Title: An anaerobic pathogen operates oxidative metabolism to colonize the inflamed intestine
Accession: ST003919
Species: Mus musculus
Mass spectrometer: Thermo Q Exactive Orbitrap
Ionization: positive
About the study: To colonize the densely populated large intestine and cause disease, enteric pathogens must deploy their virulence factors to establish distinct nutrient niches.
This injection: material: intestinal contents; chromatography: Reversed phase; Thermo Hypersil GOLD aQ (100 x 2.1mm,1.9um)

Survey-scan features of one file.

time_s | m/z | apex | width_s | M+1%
532 | 83.061 | 8.5e5 | 2 | -
532 | 85.085 | 8.0e5 | 1 | -
534 | 118.086 | 1.8e6 | 2 | -
534 | 236.149 | 7.7e5 | 3 | 11
535 | 83.061 | 7.6e5 | 2 | -
538 | 118.086 | 1.9e6 | 4 | -
539 | 74.096 | 1.4e6 | 12 | -
540 | 83.061 | 8.2e5 | 3 | -
542 | 118.086 | 1.9e6 | 2 | -
542 | 74.096 | 1.5e6 | 2 | -
542 | 118.086 | 1.8e6 | 2 | -
542 | 83.061 | 1.1e6 | 2 | -
543 | 74.096 | 1.4e6 | 2 | -
543 | 83.061 | 8.3e5 | 2 | -
545 | 510.616 | 2.0e6 | 6 | 70
545 | 74.096 | 1.3e6 | 2 | -
546 | 118.086 | 2.0e6 | 3 | -
547 | 639.324 | 1.2e6 | 16 | 34
547 | 239.139 | 1.9e6 | 2 | -
548 | 74.096 | 1.8e6 | 1 | -
548 | 232.097 | 2.8e6 | 3 | 15
548 | 239.139 | 2.4e6 | 2 | 13
548 | 328.187 | 1.1e6 | 2 | 15
548 | 118.086 | 1.9e6 | 3 | -
550 | 83.061 | 8.4e5 | 2 | -
553 | 118.086 | 1.8e6 | 4 | -
555 | 118.086 | 1.9e6 | 1 | -
555 | 163.133 | 1.6e6 | 5 | -
556 | 74.096 | 1.2e6 | 4 | -
557 | 118.086 | 1.9e6 | 3 | -
557 | 163.133 | 1.7e6 | 2 | -
558 | 118.086 | 2.0e6 | 2 | -
558 | 74.096 | 1.2e6 | 2 | -
559 | 350.207 | 1.1e6 | 3 | 20
561 | 245.175 | 8.1e5 | 3 | 17
563 | 83.061 | 9.2e5 | 4 | -
565 | 538.798 | 1.5e6 | 3 | 62
565 | 74.096 | 1.1e6 | 8 | -
566 | 118.086 | 1.9e6 | 2 | -
566 | 163.133 | 2.2e6 | 6 | -
567 | 530.278 | 1.4e6 | 3 | 28
567 | 547.305 | 7.3e5 | 3 | 27
567 | 74.096 | 1.3e6 | 4 | -
568 | 430.270 | 1.3e6 | 3 | 25
568 | 83.061 | 9.4e5 | 4 | -
568 | 385.212 | 4.0e6 | 3 | 24
569 | 163.133 | 2.5e6 | 3 | -
571 | 163.133 | 2.3e6 | 8 | -
572 | 366.155 | 2.2e6 | 3 | 19
572 | 74.096 | 1.6e6 | 3 | -
573 | 83.061 | 1.0e6 | 8 | -
574 | 477.271 | 2.0e6 | 11 | -
575 | 74.096 | 1.1e6 | 3 | -
576 | 241.143 | 7.5e5 | 3 | 14
577 | 74.096 | 1.1e6 | 1 | -
579 | 118.086 | 2.1e6 | 7 | -
580 | 83.061 | 9.5e5 | 4 | -
580 | 74.096 | 1.2e6 | 3 | -
580 | 569.187 | 8.8e5 | 3 | 29
581 | 243.088 | 1.7e6 | 4 | 14
582 | 74.096 | 1.5e6 | 3 | -
582 | 465.235 | 1.3e6 | 3 | 22
582 | 83.061 | 8.4e5 | 1 | -
582 | 487.216 | 7.9e5 | 3 | 21
582 | 234.149 | 1.5e6 | 3 | 15
583 | 118.086 | 1.9e6 | 4 | -
583 | 514.284 | 1.4e6 | 3 | 34
584 | 83.061 | 9.4e5 | 2 | -
584 | 458.232 | 1.0e6 | 3 | 22
584 | 283.111 | 9.7e5 | 3 | 16
584 | 413.174 | 4.5e6 | 3 | 19
585 | 435.156 | 1.5e6 | 3 | 21
585 | 85.085 | 7.1e5 | 1 | -
585 | 83.061 | 1.0e6 | 4 | -
587 | 74.096 | 1.2e6 | 3 | -
587 | 207.102 | 9.5e5 | 2 | 13
587 | 225.112 | 8.8e5 | 3 | 12
589 | 83.061 | 9.0e5 | 1 | -
590 | 83.061 | 9.7e5 | 1 | -
591 | 118.086 | 2.0e6 | 1 | -
591 | 74.096 | 1.2e6 | 4 | -
591 | 559.965 | 1.0e6 | 2 | 63
591 | 321.144 | 8.5e5 | 4 | 20
594 | 588.185 | 7.8e5 | 3 | 65
594 | 85.085 | 7.5e5 | 3 | -
594 | 74.096 | 1.2e6 | 5 | -
594 | 484.281 | 3.1e6 | 4 | 28
594 | 83.061 | 1.1e6 | 6 | -
594 | 529.339 | 1.0e6 | 4 | 33
595 | 467.250 | 1.7e6 | 3 | 23
595 | 536.290 | 1.1e6 | 3 | 56
595 | 489.232 | 7.9e5 | 3 | 23
596 | 118.086 | 2.0e6 | 2 | -
597 | 118.086 | 2.2e6 | 3 | -
597 | 334.222 | 1.3e6 | 3 | 18
597 | 289.165 | 2.2e6 | 3 | 15
597 | 311.146 | 1.9e6 | 3 | 14
597 | 306.191 | 2.0e6 | 3 | 14
597 | 83.061 | 9.5e5 | 2 | -
598 | 502.316 | 1.8e6 | 3 | 29
599 | 74.096 | 1.2e6 | 3 | -
599 | 520.311 | 8.4e5 | 4 | 49
601 | 83.061 | 1.2e6 | 2 | -
601 | 348.144 | 8.4e5 | 3 | 19
602 | 74.096 | 1.5e6 | 9 | -
602 | 293.042 | 9.5e5 | 3 | 17
602 | 118.086 | 2.2e6 | 4 | -
602 | 83.061 | 1.1e6 | 3 | -
604 | 118.086 | 2.0e6 | 6 | -
604 | 518.348 | 9.8e5 | 3 | 31
604 | 513.300 | 1.0e6 | 3 | 26
604 | 85.085 | 7.2e5 | 2 | -
610 | 118.086 | 2.0e6 | 2 | -
612 | 74.096 | 2.6e6 | 2 | 5
612 | 549.320 | 3.3e6 | 3 | 30
612 | 532.294 | 7.2e5 | 3 | 31
613 | 502.316 | 1.0e6 | 3 | 31
614 | 83.061 | 1.1e6 | 11 | -
614 | 118.086 | 2.0e6 | 4 | -
615 | 437.171 | 1.1e6 | 3 | 24
615 | 234.149 | 3.8e6 | 3 | 14
615 | 118.086 | 2.1e6 | 1 | -
615 | 396.171 | 1.5e6 | 3 | -
617 | 324.217 | 9.2e5 | 3 | 19
620 | 360.155 | 8.1e5 | 3 | 21
621 | 74.096 | 1.2e6 | 7 | -
622 | 616.819 | 1.2e6 | 3 | 72
623 | 519.310 | 8.8e5 | 3 | 27
623 | 118.086 | 2.0e6 | 2 | -
623 | 74.096 | 1.2e6 | 2 | -
624 | 83.061 | 1.0e6 | 1 | -
626 | 516.299 | 1.5e6 | 3 | 28
626 | 533.326 | 9.4e5 | 3 | 28
629 | 83.061 | 1.1e6 | 3 | 2
630 | 227.128 | 2.7e6 | 1 | -
630 | 74.096 | 1.2e6 | 8 | -
630 | 85.085 | 7.2e5 | 2 | -
631 | 642.277 | 1.1e6 | 3 | 32
632 | 227.128 | 5.4e6 | 3 | 12
632 | 262.165 | 3.0e6 | 3 | 12
632 | 171.149 | 8.2e5 | 4 | -
632 | 267.120 | 2.7e6 | 3 | 15
632 | 290.196 | 2.5e6 | 3 | 13
632 | 245.138 | 1.3e6 | 3 | 14
632 | 74.096 | 1.3e6 | 1 | -
633 | 349.179 | 1.4e6 | 3 | 17
633 | 642.869 | 1.1e6 | 3 | 76
633 | 74.096 | 1.3e6 | 4 | -
635 | 83.061 | 1.1e6 | 8 | -
637 | 611.267 | 1.7e6 | 3 | 30
638 | 532.294 | 1.3e6 | 3 | 27
638 | 408.223 | 1.1e6 | 3 | 19
639 | 260.149 | 1.5e6 | 3 | 12
639 | 288.181 | 1.3e6 | 3 | 16
639 | 118.086 | 2.1e6 | 9 | -
640 | 545.319 | 1.3e6 | 3 | 61
641 | 83.061 | 1.1e6 | 3 | -
642 | 83.061 | 1.0e6 | 1 | -
643 | 349.179 | 3.6e6 | 3 | 17
643 | 219.116 | 1.3e6 | 3 | 9
643 | 371.161 | 9.8e5 | 3 | 17
643 | 255.065 | 9.1e5 | 3 | -
643 | 394.237 | 1.2e6 | 3 | 18
644 | 83.061 | 1.1e6 | 5 | -
645 | 118.086 | 2.1e6 | 2 | -
645 | 74.096 | 2.3e6 | 2 | 4
645 | 486.322 | 3.4e6 | 3 | 33
646 | 118.086 | 2.1e6 | 2 | -
648 | 74.096 | 1.5e6 | 2 | -
648 | 118.086 | 2.0e6 | 4 | -
648 | 325.151 | 8.2e5 | 3 | 16
649 | 74.096 | 1.2e6 | 1 | -
650 | 118.086 | 2.0e6 | 1 | -
651 | 651.360 | 1.2e6 | 10 | 36
653 | 74.096 | 1.2e6 | 5 | -
653 | 85.085 | 7.4e5 | 3 | -
653 | 448.171 | 8.9e5 | 3 | 22
654 | 118.086 | 2.1e6 | 5 | -
656 | 118.086 | 2.1e6 | 1 | -
656 | 260.149 | 1.4e6 | 4 | 15
656 | 288.181 | 9.2e5 | 3 | 13
656 | 225.112 | 8.4e5 | 4 | 13
656 | 83.061 | 1.1e6 | 4 | -
658 | 118.086 | 2.1e6 | 3 | -
658 | 74.096 | 1.2e6 | 2 | -
659 | 83.061 | 1.1e6 | 1 | 2
660 | 118.086 | 2.1e6 | 1 | -
660 | 613.282 | 1.4e6 | 3 | 31
661 | 83.061 | 1.0e6 | 3 | -
661 | 319.165 | 3.1e6 | 3 | 18
661 | 364.223 | 7.6e5 | 3 | 18
662 | 74.096 | 1.3e6 | 2 | -
663 | 118.086 | 2.2e6 | 2 | -
663 | 83.061 | 1.3e6 | 2 | -
664 | 277.047 | 2.8e6 | 2 | -
664 | 118.086 | 2.4e6 | 1 | -
664 | 531.105 | 3.0e6 | 3 | 36
665 | 300.123 | 1.6e6 | 5 | -
665 | 74.096 | 1.5e6 | 3 | -
665 | 90.526 | 8.2e5 | 7 | -
